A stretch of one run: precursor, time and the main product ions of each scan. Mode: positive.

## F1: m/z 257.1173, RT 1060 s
peak_mz	Relative intensity
57.071	248
80.948	1000
82.945	302
138.907	72
140.904	58
198.862	11
201.055	54
257.117	128

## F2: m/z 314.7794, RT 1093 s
peak_mz	Relative intensity
57.071	41
67.034	87
67.036	26
80.948	1000
81.070	45
82.946	259
121.101	170
138.906	82
139.112	322
140.904	47
157.123	47
185.118	59
198.862	81
203.128	357

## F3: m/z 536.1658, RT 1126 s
peak_mz	Relative intensity
73.047	39
91.058	197
96.889	34
104.108	37
105.958	35
149.045	65
167.055	475
239.095	77
281.051	148
299.062	1000
344.976	285
359.028	70
415.036	48
439.241	39

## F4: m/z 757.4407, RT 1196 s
peak_mz	Relative intensity
69.070	43
95.086	41
96.894	118
115.132	47
184.073	331
185.076	65
186.078	63
186.786	41
210.977	1000
225.972	43
236.910	65
311.257	54
406.029	42
636.320	55

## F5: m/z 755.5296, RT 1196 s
peak_mz	Relative intensity
60.082	17
86.097	82
87.100	11
125.000	16
184.073	1000
185.077	360
186.078	234
187.081	12
638.093	10

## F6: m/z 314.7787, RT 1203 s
peak_mz	Relative intensity
57.071	25
80.948	1000
81.070	24
82.945	238
95.086	20
121.101	105
138.906	74
139.112	252
140.903	62
149.096	42
157.122	25
185.117	51
198.862	53
203.128	348

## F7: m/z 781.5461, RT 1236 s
peak_mz	Relative intensity
60.082	17
86.097	74
87.100	22
104.107	11
125.000	20
184.073	1000
185.077	324
186.078	218
187.081	36

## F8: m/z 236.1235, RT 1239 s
peak_mz	Relative intensity
52.942	470
57.071	791
120.860	460
152.836	499
171.093	498
179.106	1000
180.110	941
208.169	596

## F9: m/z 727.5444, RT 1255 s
peak_mz	Relative intensity
81.070	18
86.097	46
95.086	21
109.101	17
136.940	47
145.061	25
161.972	17
179.982	215
184.073	1000
185.077	119
197.081	67
306.242	83
381.274	47
548.475	27

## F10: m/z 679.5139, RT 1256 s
peak_mz	Relative intensity
101.972	29
130.003	194
148.013	1000
184.073	20
197.081	28
262.253	16
514.498	31
554.490	627
572.501	868
679.515	57

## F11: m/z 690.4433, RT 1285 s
peak_mz	Relative intensity
86.097	34
104.107	10
124.938	84
142.948	30
167.980	465
184.073	840
185.990	209
226.021	43
273.180	17
397.211	41
419.193	14
549.479	17
647.401	189
690.443	1000

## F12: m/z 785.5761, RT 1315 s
peak_mz	Relative intensity
60.082	17
86.097	68
87.100	20
104.107	11
125.000	25
184.073	1000
185.077	330
186.078	208
187.081	33

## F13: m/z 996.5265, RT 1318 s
peak_mz	Relative intensity
140.047	109
237.052	82
248.068	55
266.079	81
280.094	413
298.105	327
306.315	106
318.315	1000
319.318	80
336.326	116
390.131	49
408.141	82
426.152	59
444.163	55

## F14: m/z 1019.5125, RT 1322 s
peak_mz	Relative intensity
115.987	93
144.019	750
306.315	126
318.315	1000
319.319	408
320.087	104
336.326	157
507.169	190
776.601	155
777.603	197
885.463	154
885.965	200
958.492	241
958.995	412

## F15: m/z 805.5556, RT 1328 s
peak_mz	Relative intensity
71.074	34
86.097	404
87.100	49
95.086	40
121.101	32
146.982	1000
147.985	47
184.073	81
339.289	58
340.292	57
464.225	31
600.506	107
621.485	112
622.488	797

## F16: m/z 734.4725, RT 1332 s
peak_mz	Relative intensity
167.980	402
184.073	915
185.077	247
185.990	206
186.078	104
299.195	178
301.211	88
413.206	190
415.222	304
437.204	63
478.230	147
480.246	285
691.427	130
734.470	1000

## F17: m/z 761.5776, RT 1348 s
peak_mz	Relative intensity
60.082	15
86.097	63
87.100	19
125.000	22
184.073	1000
185.077	351
186.078	262
187.081	33

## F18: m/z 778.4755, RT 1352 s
peak_mz	Relative intensity
86.097	58
95.086	20
121.102	19
136.940	211
161.972	95
179.982	1000
184.073	972
236.780	21
254.824	46
256.821	20
312.782	16
318.315	14
339.290	76
475.213	22

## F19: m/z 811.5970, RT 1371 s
peak_mz	Relative intensity
60.082	20
86.097	71
87.100	17
125.000	25
184.073	1000
185.077	270
186.078	159
187.081	17

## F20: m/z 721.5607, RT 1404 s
peak_mz	Relative intensity
86.097	41
104.107	11
125.000	15
130.003	44
148.013	201
184.073	1000
185.077	145
596.537	133
614.547	179

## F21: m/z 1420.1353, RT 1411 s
peak_mz	Relative intensity
130.003	152
148.013	1000
149.017	26
273.025	47
556.545	58
557.548	34
574.555	39
575.558	26
596.537	970
597.540	814
614.547	755
615.550	615
721.560	518
722.564	509

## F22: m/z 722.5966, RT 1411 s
peak_mz	Relative intensity
101.972	36
130.003	227
131.006	14
148.013	1000
149.017	56
184.073	123
185.077	33
186.077	14
557.548	28
596.537	41
597.540	638
614.547	52
615.550	895

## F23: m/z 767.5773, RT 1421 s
peak_mz	Relative intensity
57.071	36
67.055	30
81.070	37
86.097	50
93.070	31
95.086	46
109.101	32
184.073	1000
185.077	121
306.315	35
318.315	177
319.319	156
341.305	52
342.308	51

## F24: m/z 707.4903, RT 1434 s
peak_mz	Relative intensity
85.102	30
118.966	30
184.073	282
318.315	230
397.471	35
439.203	156
495.266	1000
551.329	656
582.558	35
602.127	30
607.393	193
631.430	32
667.484	34
676.678	34

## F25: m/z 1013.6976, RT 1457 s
peak_mz	Relative intensity
100.076	20
172.097	68
190.107	1000
370.171	14
450.137	567
564.571	113

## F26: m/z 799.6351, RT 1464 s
peak_mz	Relative intensity
60.082	13
86.097	60
87.100	15
104.107	14
125.000	21
184.073	1000
185.077	267
186.078	154
187.081	18

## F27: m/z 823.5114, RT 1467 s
peak_mz	Relative intensity
60.082	14
86.097	50
104.107	14
125.000	24
168.078	21
184.073	1000
185.077	124
599.261	18
711.385	92
823.510	246

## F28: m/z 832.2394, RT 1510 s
peak_mz	Relative intensity
73.047	354
91.058	756
149.045	181
167.055	572
221.084	188
225.043	323
239.095	753
285.009	542
299.061	1000
344.976	214
355.069	940
359.028	500
415.036	155
418.995	136

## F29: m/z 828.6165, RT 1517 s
peak_mz	Relative intensity
69.071	24
81.070	31
83.086	32
86.097	58
95.086	37
97.102	21
109.101	25
125.000	21
184.073	1000
185.077	176
186.077	59
292.299	22
338.305	64
393.336	179

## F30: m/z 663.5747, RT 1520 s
peak_mz	Relative intensity
57.071	47
81.070	27
83.086	20
95.086	31
121.101	29
135.117	19
177.164	19
367.320	58
368.323	69
383.140	43
439.203	306
495.265	1000
551.328	224
607.390	21

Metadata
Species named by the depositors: Bathymodiolus antarcticus|1684310
Instrument: Q Exactive
Preparation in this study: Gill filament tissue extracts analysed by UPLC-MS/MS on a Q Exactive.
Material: gill filament
Study: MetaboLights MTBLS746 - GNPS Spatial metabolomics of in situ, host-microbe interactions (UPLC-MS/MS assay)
